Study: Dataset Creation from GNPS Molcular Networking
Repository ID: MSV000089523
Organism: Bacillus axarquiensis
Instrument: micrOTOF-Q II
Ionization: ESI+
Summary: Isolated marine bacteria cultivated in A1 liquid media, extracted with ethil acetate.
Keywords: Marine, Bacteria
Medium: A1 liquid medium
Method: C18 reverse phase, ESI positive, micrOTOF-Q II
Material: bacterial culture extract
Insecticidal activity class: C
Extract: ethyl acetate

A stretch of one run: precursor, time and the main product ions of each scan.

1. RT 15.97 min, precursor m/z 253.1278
Ion m/z = 94.024 95.033 103.053 112.038 113.041 121.038 122.019 123.087 124.088 130.064 136.015 139.049 140.035 141.038 151.053 207.111
RA = 0.24 0.03 0.05 1.00 0.11 0.02 0.05 0.08 0.02 0.18 0.02 0.02 0.13 0.03 0.03 0.04

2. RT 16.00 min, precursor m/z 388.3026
Ion m/z = 88.072 90.046 95.079 99.041 102.051 107.082 109.105 120.062 133.069 145.046 147.063 149.127 263.231 270.279 271.280 285.086 302.236 306.276 324.283 352.273 353.280 354.273 368.239 370.264 371.253 372.260 386.290 388.302
RA = 0.01 0.01 0.02 0.06 0.03 0.01 0.01 0.03 0.01 0.02 0.01 0.01 0.01 0.07 0.03 0.01 0.01 0.01 0.01 0.11 0.02 0.01 0.01 0.05 0.02 0.01 0.01 1.00

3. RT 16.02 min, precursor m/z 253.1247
Ion m/z = 91.052 94.024 103.052 108.066 109.088 111.970 112.040 113.043 115.054 116.051 121.039 122.030 123.086 130.066 135.107 140.034 141.039 151.053 207.119 251.172
RA = 0.02 0.11 0.05 0.02 0.03 0.02 1.00 0.05 0.04 0.02 0.03 0.03 0.05 0.22 0.03 0.14 0.03 0.03 0.04 0.04

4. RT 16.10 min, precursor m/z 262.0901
Ion m/z = 97.008 99.023 112.021 113.026 126.036 127.039 128.031 262.089
RA = 0.03 0.18 0.02 0.05 1.00 0.09 0.05 0.49

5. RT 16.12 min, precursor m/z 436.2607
Ion m/z = 103.048 116.059 120.076 142.044 192.057 271.137 287.117 293.214 315.201 317.230 318.214 319.221 333.208 335.213 372.255 374.259 375.271 376.281 377.269 385.233 392.229 403.238 417.244 418.243 420.269 421.300 434.256 436.263
RA = 0.03 0.02 0.03 0.01 0.01 0.02 0.01 0.02 0.03 0.02 0.01 0.04 0.03 0.04 0.05 0.15 0.03 0.08 0.01 0.02 0.02 0.02 0.02 0.04 0.06 0.02 0.22 1.00

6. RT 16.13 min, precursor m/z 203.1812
Ion m/z = 91.054 92.046 95.073 103.044 104.051 105.065 106.063 107.091 109.117 115.061 117.053 118.063 120.037 121.099 130.051 132.984 144.959 145.079 146.052 148.114 163.079 175.139
RA = 0.14 0.15 0.12 0.34 0.04 1.00 0.09 0.29 0.20 0.20 0.05 0.07 0.12 0.15 0.14 0.07 0.04 0.12 0.11 0.15 0.15 0.05

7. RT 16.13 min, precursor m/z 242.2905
Ion m/z = 91.054 95.079 95.953 107.081 109.097 114.966 119.081 121.004 130.063 130.157 130.899 133.096 135.088 135.170 159.797 172.017 207.142
RA = 0.37 1.00 0.09 0.73 0.73 0.15 0.34 0.29 0.56 0.50 0.21 0.49 0.32 0.08 0.20 0.26 0.45

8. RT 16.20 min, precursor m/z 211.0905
Ion m/z = 113.037 114.045 115.053 116.058 139.051 140.049 141.055 142.065 168.068 169.079 211.089
RA = 0.02 0.02 1.00 0.12 0.05 0.19 0.04 0.04 0.04 0.07 0.07

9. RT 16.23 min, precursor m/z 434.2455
Ion m/z = 103.048 105.065 108.077 119.043 120.072 165.987 256.133 282.172 284.142 315.204 316.207 333.199 335.228 372.249 373.256 374.258 382.295 390.246 396.315 397.310 398.283 415.297 416.243 417.138 417.242 418.255 432.310 434.251
RA = 0.02 0.01 0.01 0.01 0.03 0.01 0.01 0.01 0.02 0.02 0.01 0.03 0.02 0.11 0.03 0.03 0.03 0.02 0.04 0.04 0.02 0.03 0.07 0.02 0.03 0.03 0.02 1.00

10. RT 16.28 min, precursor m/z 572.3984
Ion m/z = 106.084 264.110 268.998 283.178 284.142 286.268 288.288 308.297 309.981 312.131 316.123 336.251 361.108 365.058 367.319 368.132 389.275 409.215 412.087 426.143 465.206 503.201 524.225 553.274 554.281 558.326 570.425 572.399
RA = 0.17 0.12 0.14 0.18 0.13 0.13 1.00 0.12 0.14 0.20 0.19 0.13 0.13 0.15 0.12 0.13 0.15 0.12 0.17 0.14 0.12 0.15 0.18 0.12 0.13 0.15 0.13 0.76

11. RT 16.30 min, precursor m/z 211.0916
Ion m/z = 113.038 114.042 115.053 116.054 139.052 140.049 141.054 142.062 166.060 167.062 168.067 169.076 192.072 193.079 211.094
RA = 0.04 0.03 1.00 0.15 0.06 0.37 0.10 0.07 0.03 0.05 0.10 0.16 0.02 0.04 0.07

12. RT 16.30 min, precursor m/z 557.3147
Ion m/z = 95.081 127.051 269.187 270.194 271.199 272.113 289.134 295.123 312.160 340.150 341.147 357.172 358.156 368.129 386.163 387.160 403.183 404.198 494.285 495.283 496.275 511.305 512.295 522.265 523.376 539.298 540.298 542.292
RA = 0.09 0.05 0.79 0.17 0.07 0.05 0.26 0.04 0.14 0.78 0.10 0.14 0.06 0.11 0.11 0.07 0.19 0.04 1.00 0.52 0.08 0.19 0.10 0.05 0.06 0.17 0.21 0.05

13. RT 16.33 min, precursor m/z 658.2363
Ion m/z = 112.027 120.065 130.038 131.050 226.251 245.265 269.079 270.267 288.287 289.291 291.131 308.166 312.119 315.169 317.704 326.216 337.169 339.211 344.241 345.231 358.145 369.199 375.197 394.255 418.308 480.242 656.398 658.236
RA = 0.04 0.05 0.13 0.03 0.03 0.03 0.11 0.03 1.00 0.47 0.04 0.03 0.03 0.06 0.03 0.04 0.03 0.04 0.04 0.03 0.04 0.04 0.04 0.05 0.03 0.03 0.04 0.38

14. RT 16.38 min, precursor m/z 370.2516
Ion m/z = 103.052 105.067 107.084 109.098 129.062 143.085 254.194 259.204 265.232 266.191 277.209 278.249 279.283 282.052 296.225 297.358 332.255 333.261 334.253 335.263 336.282 350.268 351.272 353.248 354.250 354.936 355.270 368.259
RA = 0.11 0.34 0.30 0.20 0.15 0.11 0.12 0.12 0.10 0.21 1.00 0.19 0.08 0.08 0.09 0.09 0.61 0.11 0.12 0.11 0.24 0.97 0.65 0.48 0.13 0.08 0.24 0.16

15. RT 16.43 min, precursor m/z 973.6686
Ion m/z = 106.049 321.255 322.257 339.266 340.269 444.307 445.310 446.315 458.325 462.316 463.322 464.324 476.334 477.337 480.330 481.333 482.335 494.346 959.643
RA = 0.12 0.07 0.03 0.21 0.06 0.69 0.37 0.07 0.04 0.18 0.11 0.03 0.04 0.04 1.00 0.62 0.12 0.03 0.03

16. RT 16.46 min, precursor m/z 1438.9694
Ion m/z = 444.309 445.310 462.318 463.324 464.318 480.329 481.332 482.331 959.653 960.655 961.659 962.663
RA = 0.35 0.09 0.63 0.18 0.03 1.00 0.33 0.05 0.56 0.39 0.12 0.03

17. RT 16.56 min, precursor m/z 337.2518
Ion m/z = 95.053 101.063 109.097 113.079 121.067 156.087 213.153 261.760 261.879 263.097 265.111 266.018 271.165 290.105 292.212 294.163 295.160 296.156 304.265 306.064 306.996 310.208 317.137 319.129 319.241 334.715
RA = 0.41 0.48 0.12 0.39 0.51 0.32 0.30 0.15 0.15 0.27 0.40 0.27 0.40 0.30 0.11 1.00 0.22 0.40 0.34 0.12 0.38 0.32 0.12 0.50 0.24 0.07

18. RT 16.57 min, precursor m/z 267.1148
Ion m/z = 96.082 99.043 114.961 115.048 131.079 153.063 167.129 168.031 169.076 195.084 249.111 267.115
RA = 0.12 0.15 0.17 0.18 0.19 0.13 0.05 0.17 0.12 0.10 0.29 1.00

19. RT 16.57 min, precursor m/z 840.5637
Ion m/z = 104.075 206.050 210.060 240.016 322.181 337.257 374.265 385.320 397.294 398.281 399.263 414.282 415.291 416.294 417.298 418.270 431.273 431.833 432.281 433.279 434.260 435.265 436.264 448.508 450.298 451.284 489.376 840.568
RA = 0.04 0.04 0.05 0.04 0.04 0.04 0.13 0.05 0.07 0.08 0.10 0.17 0.21 0.27 0.05 0.08 0.71 0.04 1.00 0.41 0.22 0.05 0.49 0.04 0.04 0.04 0.04 0.10

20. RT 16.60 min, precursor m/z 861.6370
Ion m/z = 109.098 271.206 280.141 310.268 355.258 356.267 363.301 364.306 365.318 373.269 374.287 381.312 382.317 399.329 400.323 417.332 418.341 419.326 436.261 453.326 454.236 454.345 455.181 455.345 456.210 826.632 844.638 845.623
RA = 0.34 0.12 0.28 0.11 0.29 0.23 0.65 0.41 0.14 0.27 0.26 0.64 0.82 0.66 0.65 0.63 1.00 0.24 0.13 0.13 0.23 0.47 0.29 0.28 0.20 0.18 0.13 0.13

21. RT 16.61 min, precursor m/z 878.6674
Ion m/z = 109.096 338.251 355.256 356.264 357.279 363.306 364.302 365.299 373.275 374.278 381.318 382.317 383.331 399.317 400.323 401.324 417.335 418.341 419.342 427.326 453.351 454.356 470.383 471.387 472.387 862.645 863.648 864.648
RA = 0.10 0.08 0.17 0.29 0.09 0.24 0.32 0.12 0.27 0.13 0.52 1.00 0.27 0.31 0.39 0.16 0.17 0.38 0.08 0.22 0.13 0.16 0.44 0.53 0.16 0.58 0.80 0.19

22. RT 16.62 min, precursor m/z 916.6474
Ion m/z = 118.072 273.178 283.037 337.264 338.262 357.306 372.270 373.270 413.307 415.305 430.346 440.341 455.318 456.517 491.223 491.488 492.303 494.332 494.473 495.307 507.258 508.356 509.355 510.373 511.343 512.136 513.350 596.281
RA = 0.20 0.21 0.22 0.36 0.28 0.19 0.18 0.21 0.31 0.20 0.22 0.36 0.60 0.26 0.19 0.18 0.25 0.52 0.18 0.22 0.18 0.68 0.51 1.00 0.46 0.21 0.23 0.18

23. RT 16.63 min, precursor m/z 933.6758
Ion m/z = 269.183 321.210 337.246 428.350 432.205 454.328 455.330 456.326 457.323 472.352 473.422 492.516 502.223 508.357 509.365 510.360 511.359 522.030 525.399 526.381 527.364 528.357 529.161 530.336 549.240 564.334 917.674 918.654
RA = 0.15 0.14 0.17 0.15 0.13 0.24 0.88 0.41 0.13 0.19 0.19 0.16 0.15 0.91 0.76 0.58 0.24 0.14 0.21 1.00 0.18 0.47 0.17 0.33 0.13 0.13 0.29 0.26

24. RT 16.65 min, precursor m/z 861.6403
Ion m/z = 109.097 271.198 280.142 281.220 311.239 355.257 356.263 363.307 364.302 373.270 374.293 381.314 382.312 383.315 399.320 400.329 401.342 417.336 418.339 419.337 440.313 453.362 454.253 455.201 455.343 456.282 826.615 827.610
RA = 0.28 0.13 0.21 0.20 0.15 0.37 0.31 0.39 0.49 0.23 0.20 0.96 1.00 0.32 0.88 0.53 0.20 0.94 0.89 0.17 0.17 0.24 0.28 0.50 0.28 0.31 0.19 0.21

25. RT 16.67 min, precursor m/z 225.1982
Ion m/z = 79.070 93.055 93.921 97.014 99.888 100.110 101.960 105.059 106.059 115.061 119.045 143.109
RA = 0.04 0.07 0.14 0.30 0.05 1.00 0.06 0.23 0.11 0.40 0.30 0.17

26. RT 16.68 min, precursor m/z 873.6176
Ion m/z = 338.245 355.256 356.263 363.309 373.266 381.322 399.313 412.283 413.293 414.300 415.308 417.341 424.291 426.323 430.294 431.300 432.306 448.301 449.305 450.307 453.354 466.312 467.331 468.318 470.380 857.584 858.606 861.641
RA = 0.24 0.44 0.21 0.22 0.32 0.37 0.22 0.58 0.85 0.47 0.19 0.16 0.12 0.18 0.37 1.00 0.35 0.45 0.60 0.34 0.26 0.26 0.15 0.20 0.51 0.15 0.14 0.23

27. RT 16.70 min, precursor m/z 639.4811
Ion m/z = 105.068 107.083 133.098 295.233 337.249 355.263 356.263 357.273 373.271 374.276 375.281 391.284 392.288
RA = 0.03 0.03 0.02 0.02 0.06 1.00 0.26 0.02 0.73 0.20 0.04 0.04 0.02

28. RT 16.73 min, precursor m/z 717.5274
Ion m/z = 109.100 255.204 273.224 274.219 289.129 289.228 296.136 309.198 310.092 310.214 311.205 316.281 317.294 342.259 344.180 355.259 356.257 360.279 373.273 374.271 379.117 379.257 391.278 394.233 426.312 427.322 447.231 699.496
RA = 0.13 0.14 0.08 0.08 0.08 0.08 0.07 0.21 0.06 0.06 0.23 0.27 0.07 0.29 0.06 1.00 0.30 0.11 0.77 0.29 0.06 0.16 0.18 0.08 0.17 0.13 0.09 0.12

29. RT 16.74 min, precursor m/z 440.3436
Ion m/z = 98.093 109.097 268.191 364.302 380.330 381.329 382.336 420.267 438.281 440.349
RA = 0.13 0.01 0.01 0.01 0.33 0.10 0.02 0.01 0.06 1.00

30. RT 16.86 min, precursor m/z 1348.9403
Ion m/z = 414.299 415.301 416.302 432.310 433.312 434.315 450.320 451.324 899.633 900.635 901.640 902.640 1348.949
RA = 0.91 0.30 0.04 0.76 0.26 0.04 0.26 0.08 1.00 0.65 0.22 0.05 0.02

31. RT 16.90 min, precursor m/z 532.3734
Ion m/z = 98.092 365.296 380.328 381.333 382.333 396.276 530.349 532.374
RA = 0.12 0.02 0.51 0.14 0.04 0.01 0.02 1.00

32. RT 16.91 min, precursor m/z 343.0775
Ion m/z = 102.052 106.053 115.080 118.033 119.049 120.060 121.037 127.109 146.034 154.018 155.034 269.043 273.209 279.018 281.045 282.041 283.046 291.213 293.033 296.048 297.042 299.042 309.225 326.266 328.054 329.219 341.289 343.082
RA = 0.02 0.01 0.01 0.03 0.01 0.03 0.01 0.01 0.01 0.02 0.01 0.02 0.01 0.02 0.04 0.01 0.02 0.02 0.01 0.01 0.05 0.02 0.01 0.02 0.02 0.01 0.02 1.00

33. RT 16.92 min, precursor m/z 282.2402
Ion m/z = 51.980 96.061 98.978 105.088 107.086 109.058 112.055 113.018 120.050 122.082 128.081 137.084 140.051 167.052 168.074 194.089 220.820 249.060 249.881 250.052 251.045 257.128 265.082 265.956 266.111 266.220 280.160 280.698
RA = 0.06 0.26 0.34 0.41 0.36 0.32 0.15 0.15 0.24 0.08 0.24 0.33 1.00 0.50 0.30 0.34 0.15 0.95 0.08 0.20 0.24 0.36 0.33 0.10 0.36 0.08 0.17 0.06

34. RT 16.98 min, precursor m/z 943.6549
Ion m/z = 102.052 120.064 321.263 322.262 323.264 339.275 340.270 341.257 440.305 441.312 452.273 453.264 454.270 458.322 458.898 459.323 460.332 476.330 477.345 478.359 494.344 494.558 495.344 495.836 496.345 497.356 626.433 805.789
RA = 0.12 0.07 0.16 0.07 0.02 0.17 0.17 0.03 0.04 0.04 0.04 0.05 0.03 0.52 0.03 0.42 0.15 0.19 0.15 0.10 1.00 0.04 0.97 0.03 0.58 0.12 0.03 0.03

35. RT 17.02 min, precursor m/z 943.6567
Ion m/z = 102.048 120.062 321.253 322.250 339.269 340.270 341.265 356.318 418.138 450.315 451.141 451.268 452.247 454.286 455.242 458.325 459.325 460.324 476.334 477.332 478.335 494.345 495.349 495.510 496.345 497.363 517.102 520.323
RA = 0.05 0.19 0.05 0.05 0.23 0.15 0.05 0.03 0.04 0.04 0.04 0.04 0.13 0.04 0.04 0.45 0.46 0.16 0.30 0.08 0.05 0.87 1.00 0.05 0.32 0.09 0.04 0.06

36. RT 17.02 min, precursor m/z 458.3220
Ion m/z = 111.039 119.067 120.062 145.099 186.082 283.194 293.165 321.247 322.193 326.146 328.240 335.046 337.109 340.260 347.260 350.252 352.247 356.110 367.271 368.260 385.275 386.269 403.273 404.263 421.283 424.298 439.332 456.312
RA = 0.38 0.36 0.26 0.24 0.25 0.27 0.25 0.46 0.37 0.25 0.68 0.31 0.34 0.43 0.24 0.29 0.24 0.26 1.00 0.31 1.00 0.98 0.26 0.31 0.39 0.37 0.32 0.83

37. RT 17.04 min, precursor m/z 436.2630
Ion m/z = 93.051 103.045 105.065 109.092 120.082 159.109 259.146 265.205 310.158 317.218 318.201 335.219 367.259 372.237 373.257 374.258 375.271 376.274 381.315 385.276 390.229 392.260 400.315 418.249 419.249 420.240 434.254 436.266
RA = 0.01 0.01 0.03 0.01 0.01 0.01 0.01 0.01 0.01 0.02 0.01 0.03 0.05 0.01 0.01 0.09 0.01 0.01 0.02 0.04 0.01 0.02 0.01 0.08 0.01 0.01 0.03 1.00

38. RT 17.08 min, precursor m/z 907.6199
Ion m/z = 102.057 119.085 120.060 257.188 281.195 339.267 340.280 382.296 396.282 398.289 402.322 414.291 415.285 416.296 417.303 418.304 436.257 458.315 459.308 460.288 476.338 477.332 494.346 495.339 497.341 516.314 596.283 597.333
RA = 0.10 0.08 0.38 0.08 0.08 0.14 0.10 0.11 0.14 0.26 0.08 0.31 0.36 1.00 0.36 0.14 0.35 0.39 0.11 0.11 0.34 0.19 0.83 0.28 0.13 0.10 0.09 0.10

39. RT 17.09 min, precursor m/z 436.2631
Ion m/z = 109.104 120.074 317.211 335.216 336.215 367.261 372.275 374.265 375.259 376.279 382.309 385.271 392.242 394.258 418.254 419.249 420.264 434.257 436.265
RA = 0.01 0.01 0.03 0.02 0.01 0.01 0.01 0.12 0.01 0.01 0.01 0.01 0.01 0.01 0.04 0.01 0.03 0.01 1.00

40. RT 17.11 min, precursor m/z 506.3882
Ion m/z = 98.090 100.067 101.068 105.074 151.073 287.157 305.128 318.283 319.278 326.097 343.226 349.112 355.263 356.298 369.231 374.056 387.249 401.255 456.303 467.232 470.211 486.315 488.225 489.190 489.357 504.132 504.299 506.390
RA = 0.02 0.02 0.02 0.03 0.02 0.02 0.02 0.08 0.02 0.02 0.02 0.03 0.03 0.02 0.02 0.02 0.03 0.02 0.02 0.02 0.02 0.02 0.02 0.02 0.02 0.04 0.05 1.00

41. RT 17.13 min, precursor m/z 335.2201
Ion m/z = 92.055 95.076 101.062 103.046 105.075 106.068 113.126 115.049 119.093 121.066 126.045 129.064 130.069 131.069 163.150 168.045 259.203 264.241 271.168 273.134 280.204 290.167 291.162 299.194 302.163 315.258 319.213 333.216
RA = 0.32 0.28 0.30 0.27 0.56 0.28 0.39 0.26 0.35 0.27 0.28 0.39 0.32 0.28 0.31 0.32 0.33 0.33 0.29 0.25 0.28 0.34 0.25 0.58 0.36 0.29 0.51 1.00

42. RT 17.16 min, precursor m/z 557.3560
Ion m/z = 105.066 107.078 108.042 109.096 117.084 121.101 123.080 126.048 133.101 279.203 291.221 315.138 339.265 378.259 385.299 396.275 412.271 413.286 414.304 415.299 449.301 510.281 521.342 539.347 540.348 541.356 555.342 557.356
RA = 0.02 0.04 0.12 0.03 0.02 0.05 0.03 0.02 0.02 0.02 0.02 0.02 0.03 0.05 0.02 0.05 0.08 0.02 0.04 0.03 0.04 0.02 0.04 0.26 0.10 0.04 0.02 1.00

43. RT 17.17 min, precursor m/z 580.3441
Ion m/z = 105.073 106.046 123.112 292.186 311.213 316.125 321.251 335.225 339.270 348.773 355.872 412.277 413.283 421.110 426.303 427.292 436.229 444.304 445.311 448.307 468.187 498.276 544.328 545.317 546.309 562.339 563.348 578.336
RA = 0.09 0.06 0.06 0.08 0.06 0.07 0.07 0.11 0.11 0.06 0.06 0.25 0.11 0.06 0.26 0.08 0.08 0.15 0.11 0.07 0.07 0.06 1.00 0.35 0.10 0.37 0.09 0.44

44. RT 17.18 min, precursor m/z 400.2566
Ion m/z = 91.050 95.080 102.054 103.047 105.064 106.047 107.089 109.103 120.067 277.214 278.226 279.222 293.208 295.226 296.231 297.236 311.132 318.237 336.255 354.261 362.271 364.253 365.254 380.284 381.309 382.261 383.266 398.327
RA = 0.04 0.07 0.05 0.03 0.05 0.42 0.05 0.03 0.06 0.48 0.09 0.05 0.03 1.00 0.21 0.03 0.03 0.03 0.03 0.04 0.03 0.14 0.06 0.10 0.15 0.38 0.07 0.19

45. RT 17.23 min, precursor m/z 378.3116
Ion m/z = 91.049 95.079 97.061 98.093 102.058 105.065 107.083 120.065 155.087 259.199 263.117 276.151 278.227 282.127 285.085 293.070 299.152 301.165 312.152 315.218 346.195 360.212 362.183 363.305 368.982 376.216 378.312
RA = 0.01 0.01 0.01 0.14 0.01 0.02 0.01 0.01 0.01 0.01 0.01 0.01 0.01 0.01 0.01 0.01 0.01 0.01 0.01 0.01 0.01 0.01 0.01 0.01 0.01 0.01 1.00

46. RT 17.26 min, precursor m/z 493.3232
Ion m/z = 95.085 105.065 107.081 121.096 130.042 147.116 266.110 273.128 299.229 305.177 306.196 318.097 321.256 322.234 327.117 339.262 340.276 384.218 401.330 414.300 415.303 458.328 459.319 460.307 475.303 476.342 477.340 491.226
RA = 0.03 0.04 0.11 0.04 0.04 0.03 0.06 0.02 0.02 0.02 0.03 0.03 0.07 0.03 0.03 0.13 0.08 0.02 0.03 1.00 0.25 0.15 0.07 0.02 0.03 0.03 0.03 0.03

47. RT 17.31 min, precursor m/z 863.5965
Ion m/z = 95.082 102.052 113.092 120.065 121.063 277.212 278.218 280.231 295.223 316.208 340.271 378.261 379.267 380.278 396.272 397.272 398.285 399.282 400.298 414.282 415.290 416.302 417.305 418.314 432.305 433.314 450.316 451.314
RA = 0.03 0.10 0.05 0.30 0.08 0.11 0.07 0.03 0.03 0.03 0.03 0.25 0.20 0.08 0.60 0.65 0.24 0.07 0.05 0.97 1.00 0.65 0.13 0.15 0.05 0.03 0.11 0.05

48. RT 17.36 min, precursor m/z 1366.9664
Ion m/z = 414.298 415.301 432.307 433.312 434.318 450.318 451.322 452.329 467.340 472.303 899.632 900.635 901.636 902.631 916.659 917.665 918.667
RA = 0.32 0.10 0.35 0.12 0.02 1.00 0.27 0.05 0.02 0.05 0.42 0.24 0.07 0.02 0.23 0.17 0.05

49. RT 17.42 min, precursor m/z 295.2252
Ion m/z = 97.080 103.080 105.067 107.080 109.062 109.109 135.076 139.075 143.098 171.132 183.124 249.274 253.116 259.142 277.229 279.103 279.216 280.273 281.018 293.151
RA = 0.67 0.67 0.78 1.00 0.84 0.58 0.32 0.46 0.64 0.34 0.50 0.39 0.38 0.08 0.29 0.95 0.17 0.37 0.22 0.61

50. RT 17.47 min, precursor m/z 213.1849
Ion m/z = 92.056 94.066 95.080 97.067 98.052 105.068 108.078 109.099 111.072 112.107 112.151 112.970 113.089 114.033 115.057 115.994 116.061 121.100 122.081 123.075 123.142 125.857 134.064 135.109 141.050 142.064 147.022 151.112
RA = 0.28 0.47 0.81 0.51 0.31 0.27 0.18 0.28 0.20 0.15 0.14 0.13 0.33 0.36 1.00 0.11 0.18 0.78 0.46 0.17 0.22 0.17 0.31 0.32 0.29 0.24 0.10 0.34

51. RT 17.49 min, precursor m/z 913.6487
Ion m/z = 321.254 339.265 340.276 414.298 415.304 416.302 432.311 433.312 450.319 451.323 452.322 467.346 899.628 900.629
RA = 0.06 0.15 0.03 1.00 0.16 0.03 0.14 0.04 0.98 0.21 0.04 0.04 0.36 0.11
